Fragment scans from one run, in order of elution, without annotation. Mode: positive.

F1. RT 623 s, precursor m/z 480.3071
167.0632|106,
277.0988|150,
300.8663|99,
324.8656|113,
341.2360|73,
415.2937|103,
422.2461|108,
428.3774|101,
439.1320|66,
443.2723|82,
477.9643|559,
478.2991|559,
480.3064|999

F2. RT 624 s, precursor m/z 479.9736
189.0519|82,
218.0943|136,
240.1186|108,
251.0797|105,
262.1245|170,
284.1311|95,
306.1392|145,
321.1202|82,
323.2439|133,
328.1715|91,
336.8627|74,
359.1874|102,
359.2488|115,
367.2652|64,
373.3252|102,
386.1754|199,
416.2158|91,
443.2605|71,
453.2061|62,
477.1142|100,
477.8747|86,
477.9683|473,
478.3000|241,
479.9729|999

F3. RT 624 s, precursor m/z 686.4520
164.0083|46,
230.1471|29,
287.1830|31,
362.2162|32,
497.8550|31,
602.7392|22,
642.4529|21,
646.9118|32,
666.7339|39,
683.4268|59,
684.4799|24,
686.4503|999

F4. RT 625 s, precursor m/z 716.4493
184.0719|75,
407.1462|164,
408.1442|63,
410.1403|51,
500.9615|54,
672.4182|50,
675.2669|999,
676.2633|308,
677.2620|142,
685.2679|54,
686.4513|307,
686.9504|218,
687.4533|65,
694.4367|95,
694.9363|72,
716.4545|167

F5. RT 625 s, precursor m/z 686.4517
683.4412|8,
683.9575|7,
686.4516|999

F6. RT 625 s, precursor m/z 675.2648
144.0779|39,
177.1084|35,
188.0962|37,
232.1292|80,
314.7457|39,
320.6995|42,
336.2578|31,
336.7486|33,
337.2652|53,
341.3473|31,
358.2635|34,
402.7969|32,
407.1436|425,
407.2274|38,
408.1454|70,
409.1425|31,
520.7599|42,
535.5214|44,
549.3094|67,
612.7344|32,
656.2059|50,
657.3834|32,
675.2620|999

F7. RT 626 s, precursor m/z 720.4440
189.0459|70,
251.0887|74,
277.0964|81,
303.1186|56,
407.1419|74,
408.1552|74,
485.2847|57,
584.3623|46,
628.3936|47,
672.8976|66,
675.2663|333,
676.2706|877,
677.2638|294,
678.2755|198,
685.8300|68,
686.4496|999,
686.7134|43,
686.9523|641,
687.3660|43,
687.4543|295,
687.9579|118,
690.9590|63,
694.2760|49,
694.4317|268,
694.9333|109,
695.0089|51,
695.2831|66,
695.4310|169,
696.4234|104,
697.4373|63,
703.5037|58,
716.4410|104,
717.4334|46,
717.9384|80,
718.4421|55,
720.4380|66

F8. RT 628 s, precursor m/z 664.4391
661.9361|7,
664.4398|999

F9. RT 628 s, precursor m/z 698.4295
207.0493|57,
375.0436|57,
377.0408|63,
457.0204|76,
518.8356|79,
584.3801|80,
628.8313|86,
642.9224|69,
643.1869|46,
650.3936|60,
650.6250|74,
650.9066|64,
663.8057|50,
664.4362|999,
664.5371|81,
664.9406|600,
665.4374|273,
665.9455|89,
672.4183|376,
672.9210|167,
673.4113|96,
673.9208|100,
676.4274|60,
695.4277|149,
695.9163|104

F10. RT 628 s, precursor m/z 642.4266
133.0866|24,
177.1110|20,
243.1474|31,
254.1444|33,
265.1622|49,
303.2582|30,
363.2939|19,
369.2865|29,
384.2436|29,
386.3828|30,
394.9079|31,
516.3148|30,
516.8152|29,
517.3172|32,
577.1005|29,
598.9205|28,
639.4091|36,
639.5283|38,
639.9156|37,
642.4239|999

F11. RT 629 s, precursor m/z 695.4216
233.0700|43,
574.7264|45,
628.3980|71,
629.8917|59,
642.1738|49,
642.9210|44,
650.4038|90,
651.1526|62,
664.4337|999,
664.9390|530,
665.4443|297,
665.9843|58,
672.4188|150,
672.9176|158,
673.4189|155,
673.9225|42,
675.4026|122,
695.4267|212

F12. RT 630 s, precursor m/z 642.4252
639.4096|9,
639.9296|7,
642.4249|999

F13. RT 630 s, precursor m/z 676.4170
207.0570|52,
215.0672|51,
233.0683|56,
277.0950|69,
321.1261|47,
520.7935|46,
536.7271|56,
593.2628|48,
618.4061|47,
628.3862|87,
628.8912|64,
642.4211|999,
642.9246|633,
643.0832|41,
643.3395|61,
643.4255|390,
643.9324|114,
644.4336|46,
650.4037|301,
650.9007|94,
651.4103|120,
651.9150|72,
653.4064|65,
653.9126|61,
658.4078|51,
672.9642|42,
673.4068|123,
673.9019|44,
674.4120|123

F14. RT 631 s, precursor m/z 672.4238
108.0785|71,
207.0482|57,
233.0728|99,
251.0730|50,
277.0922|48,
540.8386|87,
607.3779|54,
628.3886|71,
628.8984|87,
630.0773|67,
642.4256|999,
642.4943|92,
642.5764|47,
642.9224|666,
643.4261|293,
650.4035|338,
650.6732|51,
650.9070|378,
651.4083|260,
651.9036|107,
652.4119|55

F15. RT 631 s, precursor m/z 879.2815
172.1151|148,
471.1057|999,
472.1069|208,
473.1030|487,
474.1058|92,
475.0996|59

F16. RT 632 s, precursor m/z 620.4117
133.0872|16,
155.0989|16,
156.1011|13,
175.1008|11,
177.1119|21,
243.1539|12,
483.3697|9,
485.2885|13,
609.4279|8,
611.3987|12,
617.1278|8,
617.4012|17,
617.9404|11,
618.4266|18,
620.4100|999

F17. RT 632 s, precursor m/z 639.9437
116.0754|648,
471.1024|681,
528.7981|450,
558.7702|461,
567.3426|637,
626.6630|626,
629.8677|549,
632.2756|856,
639.9454|999

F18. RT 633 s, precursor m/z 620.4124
617.4020|8,
617.9060|8,
618.4311|5,
620.4134|999

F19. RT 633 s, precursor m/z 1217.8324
1144.8057|55,
1217.8342|999

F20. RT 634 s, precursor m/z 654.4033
277.0934|73,
373.2944|54,
471.1212|61,
497.3492|66,
575.3768|53,
584.3605|97,
606.3714|48,
618.9659|56,
619.4125|50,
620.4120|999,
620.6671|60,
620.9143|725,
621.4128|408,
621.7756|61,
621.9109|88,
621.9777|52,
622.4258|42,
628.3936|381,
628.8983|185,
629.3906|94,
629.8980|77,
630.3795|46,
650.9122|111,
651.3956|123,
651.8840|74,
652.3987|43

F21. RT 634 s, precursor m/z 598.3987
102.0720|21,
133.0854|26,
175.0923|22,
177.1085|25,
199.1273|39,
221.1391|45,
243.1460|15,
265.1703|19,
314.2323|19,
324.2493|24,
395.3197|14,
472.2831|22,
587.4122|14,
595.3847|37,
595.9048|21,
596.3965|18,
596.5058|38,
598.3976|999

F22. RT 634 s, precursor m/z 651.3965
233.0699|75,
259.0809|48,
277.0954|77,
518.3192|72,
540.3406|55,
562.3671|46,
584.3680|72,
606.3687|44,
608.8761|48,
620.4092|999,
620.6213|45,
620.7335|64,
620.9116|660,
621.4086|299,
621.5286|49,
621.8190|58,
621.9233|163,
628.3885|295,
628.4818|87,
628.8912|229,
628.9954|60,
629.4037|91,
630.9119|47,
631.8897|51,
647.4479|64,
647.7815|47,
649.4001|44,
649.4558|109,
649.8849|56,
651.3985|107

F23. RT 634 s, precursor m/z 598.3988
115.0884|11,
177.1104|6,
595.3935|9,
595.5022|6,
595.9003|7,
596.3805|6,
598.4003|999

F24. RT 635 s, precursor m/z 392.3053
103.0345|132,
112.0271|148,
131.0022|340,
149.0102|215,
223.0516|137,
337.2460|193,
348.2777|130,
355.2482|334,
356.2584|170,
371.2928|99,
371.7964|181,
372.3082|168,
373.2635|271,
374.2769|166,
376.7533|157,
380.2996|197,
387.2709|143,
392.3067|999

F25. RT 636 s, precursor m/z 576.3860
133.0888|17,
146.0949|24,
168.1100|26,
177.1102|19,
178.1132|26,
199.1152|27,
221.1396|20,
243.1540|31,
265.1673|36,
341.3378|20,
392.1974|21,
432.6732|28,
450.2678|22,
451.3021|27,
490.7988|28,
493.7993|24,
503.7165|23,
538.7160|27,
563.2941|16,
573.3856|22,
574.4108|39,
576.3870|999

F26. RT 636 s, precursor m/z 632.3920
183.1674|60,
207.0699|44,
233.0780|68,
277.0976|51,
457.2828|53,
493.4235|62,
496.2894|51,
598.3982|999,
598.8461|120,
598.9003|770,
599.3275|42,
599.4040|300,
599.9019|88,
600.3861|40,
606.3783|173,
606.8843|202,
607.3846|142,
608.3914|49,
629.3906|70,
629.8697|59

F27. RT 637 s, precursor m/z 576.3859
573.3775|16,
576.3864|999

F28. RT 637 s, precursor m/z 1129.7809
1129.7798|999

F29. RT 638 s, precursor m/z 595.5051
104.1035|258,
115.0871|338,
116.0686|216,
121.0969|115,
125.0016|112,
133.0875|136,
208.2025|112,
209.1846|205,
233.0647|115,
240.1089|152,
284.1613|160,
306.2664|107,
323.2766|133,
323.3083|152,
324.2679|139,
341.2808|117,
460.8117|120,
461.7713|160,
529.8226|117,
592.4695|125,
593.4628|317,
595.5031|999

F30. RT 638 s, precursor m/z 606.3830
277.0981|88,
278.1044|56,
425.8457|68,
452.2943|70,
474.3123|71,
496.8206|48,
540.8378|114,
562.3530|60,
573.3652|49,
573.7714|62,
576.3821|999,
576.8860|326,
577.3764|113,
584.3667|337,
584.4399|70,
584.8716|161,
585.3617|142,
585.8762|82,
603.3939|77,
606.3815|152

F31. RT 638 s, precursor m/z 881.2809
172.1140|146,
173.1235|75,
286.0323|45,
288.0206|49,
471.1046|999,
472.1086|274,
473.1036|721,
473.2130|42,
474.1024|204,
475.1009|185,
475.1629|49,
476.1044|41,
810.6459|55

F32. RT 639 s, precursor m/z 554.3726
102.0668|14,
133.0851|28,
166.0829|14,
172.1133|15,
177.1132|20,
199.1227|23,
281.0657|14,
309.1706|15,
331.8929|15,
428.2549|10,
478.2316|14,
483.2425|10,
544.4333|12,
551.3651|28,
551.6320|51,
551.8720|18,
552.3591|9,
554.3722|999

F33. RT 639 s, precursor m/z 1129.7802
1128.0531|40,
1129.7765|999

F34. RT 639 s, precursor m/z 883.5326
116.0523|209,
172.1154|316,
270.0028|69,
290.0345|98,
471.1030|653,
471.1767|79,
472.1094|322,
473.1043|829,
473.8622|92,
474.1037|433,
475.0995|429,
476.1125|95,
477.0947|81,
875.9023|82,
881.5291|129,
883.5309|999

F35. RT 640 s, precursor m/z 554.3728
551.3641|9,
551.8663|7,
552.3807|7,
554.3723|999

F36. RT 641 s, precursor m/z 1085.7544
362.2349|38,
1085.7524|999

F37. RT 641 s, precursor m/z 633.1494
167.9769|60,
252.2328|63,
304.0495|52,
330.9041|62,
346.9166|57,
493.4144|115,
495.4319|48,
545.4049|79,
546.4141|58,
566.7817|40,
575.4057|51,
598.3978|55,
598.8961|43,
630.0067|56,
631.4396|126,
633.1499|999

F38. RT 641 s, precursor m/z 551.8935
173.1242|485,
233.0722|392,
359.1869|414,
377.2120|564,
380.7893|407,
528.2747|464,
539.5180|485,
543.3821|807,
543.8847|999

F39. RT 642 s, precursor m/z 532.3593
102.0700|9,
133.0865|25,
155.0984|10,
177.1108|19,
199.1272|11,
221.1310|19,
263.1501|13,
265.1589|20,
309.1886|9,
316.8648|12,
325.1630|12,
329.2378|9,
341.2430|11,
341.3383|8,
343.2444|12,
366.1972|11,
375.2613|11,
406.2388|15,
416.9097|13,
503.5194|12,
521.3637|8,
521.8914|11,
522.3950|12,
529.3457|10,
529.8528|17,
530.3834|13,
530.4321|9,
532.3580|999

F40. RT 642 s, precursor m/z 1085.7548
127.1478|34,
129.0700|38,
395.0419|41,
519.2045|35,
1085.7518|999

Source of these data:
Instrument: maXis
Method: C18 reversed-phase UPLC, maXis Q-TOF, positive ESI
Time: baseline (visit 1)
Clinical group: chronic periodontitis
Data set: Periodontitis
Accession: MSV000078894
